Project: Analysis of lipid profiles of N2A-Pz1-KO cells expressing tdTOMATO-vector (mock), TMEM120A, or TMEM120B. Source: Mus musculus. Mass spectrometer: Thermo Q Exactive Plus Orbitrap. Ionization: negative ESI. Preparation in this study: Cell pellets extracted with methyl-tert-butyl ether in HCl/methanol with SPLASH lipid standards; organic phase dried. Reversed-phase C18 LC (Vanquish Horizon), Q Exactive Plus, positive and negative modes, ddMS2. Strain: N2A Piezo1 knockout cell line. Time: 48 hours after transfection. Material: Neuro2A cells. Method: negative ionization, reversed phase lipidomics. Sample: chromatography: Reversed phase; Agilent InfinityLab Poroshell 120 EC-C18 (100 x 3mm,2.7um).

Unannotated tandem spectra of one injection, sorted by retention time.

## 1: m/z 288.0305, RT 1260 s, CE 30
m/z height
59.0137 100
61.9883 25
158.9394 7
203.9729 9
206.0080 6
227.9738 7
229.9887 3
288.0299 3

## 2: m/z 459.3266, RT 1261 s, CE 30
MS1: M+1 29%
m/z height
51.0385 4
92.9280 4
97.0315 5
290.0617 3
459.3271 100

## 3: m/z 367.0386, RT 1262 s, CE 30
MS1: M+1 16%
m/z height
59.0137 11
71.9226 4
71.9269 7
97.0278 4
97.0332 2
121.0295 100
141.0168 6
203.0331 47
285.2702 5

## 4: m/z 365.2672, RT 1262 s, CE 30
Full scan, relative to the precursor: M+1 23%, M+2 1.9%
m/z height
59.0137 14
97.0291 3
118.9698 4
201.0258 15
283.2643 100
365.2670 19

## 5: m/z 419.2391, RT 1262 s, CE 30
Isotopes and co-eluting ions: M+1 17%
m/z height
55.0158 7
59.0138 50
91.9882 8
97.0298 14
141.0170 23
160.8034 7
181.1764 7
202.7620 8
216.9808 11
255.2329 100
337.2365 43
387.2729 8

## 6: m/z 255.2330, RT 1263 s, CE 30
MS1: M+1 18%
m/z height
72.0372 1
255.2331 100

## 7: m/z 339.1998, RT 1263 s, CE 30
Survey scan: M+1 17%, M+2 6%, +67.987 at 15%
m/z height
73.0197 1
92.9281 3
97.0309 2
116.9722 1
164.0827 1
183.0121 3
257.2397 3
295.8694 1
339.1999 100

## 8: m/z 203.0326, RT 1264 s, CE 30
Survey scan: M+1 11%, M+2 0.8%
m/z height
59.0137 4
121.0295 100

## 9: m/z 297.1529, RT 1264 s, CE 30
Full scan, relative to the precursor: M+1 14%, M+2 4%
m/z height
97.0301 3
121.0295 2
183.0120 3
184.0206 2
201.0404 1
263.8171 1
291.9658 2
297.1532 100

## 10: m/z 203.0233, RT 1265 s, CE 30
m/z height
59.0137 5
121.0296 100

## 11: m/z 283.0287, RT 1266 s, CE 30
m/z height
59.0137 46
201.0256 100

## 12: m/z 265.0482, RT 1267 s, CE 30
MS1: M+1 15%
m/z height
72.0202 2
96.9601 21
121.0295 100
265.0493 4

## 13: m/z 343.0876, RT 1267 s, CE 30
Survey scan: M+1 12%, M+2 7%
m/z height
59.0137 100
97.0276 3
116.9727 3
121.0294 9
178.9885 14
199.0093 2
199.0460 4
241.0201 5
241.0563 25

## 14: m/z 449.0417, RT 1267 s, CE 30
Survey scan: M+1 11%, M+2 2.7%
m/z height
59.0136 22
97.0311 10
121.0296 99
140.1195 8
141.0169 36
186.0146 6
203.0331 100

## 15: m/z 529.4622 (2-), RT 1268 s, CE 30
m/z height
88.3762 2
92.3019 3
96.1533 3
97.0306 6
200.5336 3
220.3305 3
283.2649 8
340.6307 3
390.7513 3
409.5126 3
529.4617 100
591.0391 3
733.6816 3
969.6089 4
973.9435 3
1012.5095 3

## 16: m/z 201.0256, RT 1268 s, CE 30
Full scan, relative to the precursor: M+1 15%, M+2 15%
m/z height
59.0137 100
157.0356 8
159.0150 4
201.0256 25

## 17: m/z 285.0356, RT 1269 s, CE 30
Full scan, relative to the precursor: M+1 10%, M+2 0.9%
m/z height
59.0137 10
72.1015 3
121.0295 100
141.0173 4
203.0334 31

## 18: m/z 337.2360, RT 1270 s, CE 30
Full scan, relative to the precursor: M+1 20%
m/z height
59.0137 14
72.0004 5
255.2330 100
337.2367 20

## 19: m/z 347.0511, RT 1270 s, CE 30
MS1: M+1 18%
m/z height
58.8933 3
59.0137 4
61.9884 3
96.9602 7
97.0281 3
121.0295 100
203.0324 13
255.9173 3
265.0486 27
265.1480 50

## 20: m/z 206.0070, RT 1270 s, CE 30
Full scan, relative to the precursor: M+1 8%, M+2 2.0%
m/z height
61.9883 100

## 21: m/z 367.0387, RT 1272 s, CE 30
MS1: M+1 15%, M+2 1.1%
m/z height
59.0137 13
97.0295 3
121.0295 100
141.0170 10
203.0333 48

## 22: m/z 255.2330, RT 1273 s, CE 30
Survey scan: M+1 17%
m/z height
71.9257 1
255.2331 100

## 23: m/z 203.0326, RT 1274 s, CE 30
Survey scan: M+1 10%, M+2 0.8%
m/z height
59.0137 5
121.0295 100

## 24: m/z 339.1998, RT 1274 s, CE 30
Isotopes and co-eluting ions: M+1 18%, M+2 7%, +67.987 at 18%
m/z height
50.0121 1
59.0137 2
92.9281 2
97.0268 1
97.0324 2
100.9539 1
116.9723 1
183.0119 3
231.1343 1
249.1217 1
257.2396 3
339.2000 100

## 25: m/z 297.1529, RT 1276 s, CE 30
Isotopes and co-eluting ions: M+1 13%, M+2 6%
m/z height
59.0136 2
97.0260 3
97.0324 4
169.9424 1
183.0122 5
297.1531 100

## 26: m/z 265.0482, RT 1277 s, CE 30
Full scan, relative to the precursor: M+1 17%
m/z height
96.9601 22
121.0295 100
265.0492 5

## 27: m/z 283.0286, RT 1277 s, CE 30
m/z height
59.0137 55
201.0257 100

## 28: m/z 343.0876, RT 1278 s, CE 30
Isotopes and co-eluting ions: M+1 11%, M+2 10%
m/z height
59.0137 100
97.0271 4
116.9728 5
121.0296 12
178.9886 19
199.0462 3
241.0199 4
241.0564 30
283.2635 2

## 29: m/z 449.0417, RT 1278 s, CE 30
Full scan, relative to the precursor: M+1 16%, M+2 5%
m/z height
59.0138 16
63.9035 5
97.0299 9
121.0296 81
121.9973 5
126.0902 5
141.0170 29
166.0921 5
191.0368 6
203.0329 100
334.2655 7
394.7681 6

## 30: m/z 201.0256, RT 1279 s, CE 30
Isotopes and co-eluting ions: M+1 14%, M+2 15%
m/z height
59.0137 100
157.0356 8
159.0149 5
201.0257 26

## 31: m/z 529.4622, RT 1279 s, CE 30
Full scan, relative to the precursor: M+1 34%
m/z height
59.0741 10
97.0285 16
365.2685 15
529.4619 100

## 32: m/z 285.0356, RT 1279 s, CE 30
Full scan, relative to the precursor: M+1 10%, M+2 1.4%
m/z height
59.0137 11
121.0295 100
141.0169 5
203.0335 31

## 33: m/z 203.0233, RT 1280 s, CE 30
m/z height
59.0137 5
121.0296 100

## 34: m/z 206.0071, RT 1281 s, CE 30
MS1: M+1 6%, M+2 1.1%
m/z height
61.9883 100
121.0296 2

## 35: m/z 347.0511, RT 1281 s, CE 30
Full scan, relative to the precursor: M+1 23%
m/z height
59.0135 3
96.9603 6
97.0306 4
121.0296 100
129.0413 2
146.9659 3
203.0329 9
203.1356 3
265.0498 16
265.1482 44

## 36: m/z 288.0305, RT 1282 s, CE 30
m/z height
59.0138 100
61.9883 23
143.9917 2
158.9393 8
203.9733 10
206.0076 7
227.9734 10
228.9809 2
229.9888 3
288.0289 2

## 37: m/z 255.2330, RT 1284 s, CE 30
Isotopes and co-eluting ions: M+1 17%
m/z height
255.1781 1
255.2332 100
255.2890 1

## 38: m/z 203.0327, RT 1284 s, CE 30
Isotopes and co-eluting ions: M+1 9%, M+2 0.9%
m/z height
59.0137 5
121.0295 100

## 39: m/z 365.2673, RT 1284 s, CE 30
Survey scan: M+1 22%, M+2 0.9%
m/z height
59.0137 14
118.9694 3
201.0255 19
283.2643 100
365.2674 23

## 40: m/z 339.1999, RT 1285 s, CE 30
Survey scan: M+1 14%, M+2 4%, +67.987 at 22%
m/z height
92.9279 4
97.0286 2
97.0337 1
105.0634 1
116.9719 1
132.1655 1
142.0872 1
150.1480 1
156.9615 1
163.1239 1
169.8792 1
183.0123 4
257.2403 1
279.7837 1
339.1999 100
